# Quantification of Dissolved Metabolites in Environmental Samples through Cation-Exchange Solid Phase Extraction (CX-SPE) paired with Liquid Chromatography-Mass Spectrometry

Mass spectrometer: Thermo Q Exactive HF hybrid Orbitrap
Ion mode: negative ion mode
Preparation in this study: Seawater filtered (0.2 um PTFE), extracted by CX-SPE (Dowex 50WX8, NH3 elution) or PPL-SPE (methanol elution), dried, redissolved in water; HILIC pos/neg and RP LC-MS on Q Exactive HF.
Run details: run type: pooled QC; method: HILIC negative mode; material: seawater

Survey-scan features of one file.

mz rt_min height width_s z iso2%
180.078 3.72 4.5e4 23 - -
76.003 3.72 3.8e4 10 - -
61.002 3.73 1.6e5 6 - -
221.082 3.73 4.9e4 37 - -
97.003 3.73 4.5e4 7 - -
82.960 3.73 4.3e4 98 - -
142.014 3.75 7.2e4 12 - -
127.076 3.75 6.4e4 11 - -
246.008 3.75 4.3e4 8 - -
155.071 3.77 1.2e5 5 - -
61.027 3.77 5.8e4 41 - -
137.071 3.77 4.8e4 21 - -
139.014 3.77 4.2e4 8 - -
269.250 3.77 4.1e4 10 - -
61.009 3.77 3.7e4 8 - -
138.067 3.78 2.8e5 16 - -
61.996 3.78 2.7e5 13 - -
96.056 3.78 2.7e5 21 - -
135.067 3.78 2.7e5 21 - -
146.072 3.78 2.6e5 20 - -
108.056 3.78 2.6e5 21 - -
123.067 3.78 2.5e5 11 - -
149.046 3.78 2.3e5 20 - -
107.024 3.78 2.3e5 27 - -
121.040 3.78 1.9e5 21 - -
225.090 3.78 1.8e5 15 - -
67.029 3.78 1.8e5 12 - -
216.089 3.78 1.5e5 20 - -
201.078 3.78 1.4e5 27 - -
213.090 3.78 1.4e5 24 - -
109.051 3.78 1.4e5 15 - -
161.046 3.78 1.3e5 21 - -
199.074 3.78 1.2e5 14 - -
107.037 3.78 1.2e5 20 - -
191.094 3.78 1.1e5 11 - -
164.046 3.78 1.0e5 7 - -
110.043 3.78 9.5e4 27 - -
151.062 3.78 8.8e4 30 - -
152.046 3.78 8.3e4 21 - -
187.073 3.78 7.9e4 14 - -
199.062 3.78 7.4e4 23 - -
146.055 3.78 7.3e4 17 - -
137.046 3.78 6.7e4 29 - -
84.044 3.78 6.6e4 21 - -
178.062 3.78 5.7e4 32 - -
252.101 3.78 5.5e4 19 - -
178.073 3.78 5.5e4 25 - -
215.093 3.78 5.4e4 31 - -
179.093 3.78 5.4e4 25 - -
158.055 3.78 4.8e4 12 - -
83.043 3.78 4.6e4 18 - -
326.188 3.78 4.6e4 89 - -
203.057 3.78 4.6e4 39 - -
134.055 3.78 4.5e4 17 - -
125.071 3.78 4.3e4 24 - -
78.918 3.78 4.3e4 52 - -
122.024 3.80 3.0e5 42 - -
242.013 3.80 1.4e5 12 - -
201.089 3.80 7.7e4 34 - -
95.060 3.80 6.6e4 36 - -
179.057 3.80 6.1e4 24 - -
205.073 3.80 5.6e4 18 - -
215.105 3.80 5.6e4 23 - -
229.085 3.80 5.5e4 19 - -
240.089 3.80 4.8e4 30 - -
187.082 3.80 4.8e4 18 - -
94.996 3.80 4.5e4 55 - -
115.050 3.80 4.3e4 13 - -
175.024 3.80 4.3e4 13 - -
232.084 3.80 4.2e4 15 - -
195.067 3.80 4.2e4 24 - -
61.010 3.80 4.0e4 12 - -
93.020 3.80 4.0e4 7 - -
97.065 3.80 3.9e4 7 - -
218.068 3.80 3.8e4 9 - -
115.039 3.81 3.1e5 53 - -
155.988 3.81 1.6e5 5 - -
145.983 3.81 4.4e4 23 - -
215.002 3.83 3.1e5 13 - -
134.046 3.83 2.0e5 26 - -
104.024 3.83 1.4e5 8 - -
79.029 3.83 1.2e5 14 - -
94.040 3.83 1.2e5 8 - -
98.035 3.83 9.6e4 8 - -
103.039 3.83 9.1e4 34 - -
154.014 3.83 6.7e4 13 - -
117.020 3.83 6.5e4 11 - -
147.056 3.83 5.5e4 18 - -
151.051 3.83 5.2e4 37 - -
119.044 3.83 4.7e4 25 - -
207.050 3.83 4.3e4 111 - -
227.460 3.83 4.3e4 49 - -
201.023 3.84 3.1e5 9 1 -
207.066 3.84 8.2e4 5 - -
230.013 3.84 6.7e4 9 - -
189.981 3.84 5.8e4 10 - -
111.044 3.84 4.6e4 17 - -
80.916 3.84 4.5e4 40 - -
94.963 3.84 4.5e4 9 - -
111.008 3.84 4.2e4 30 - -
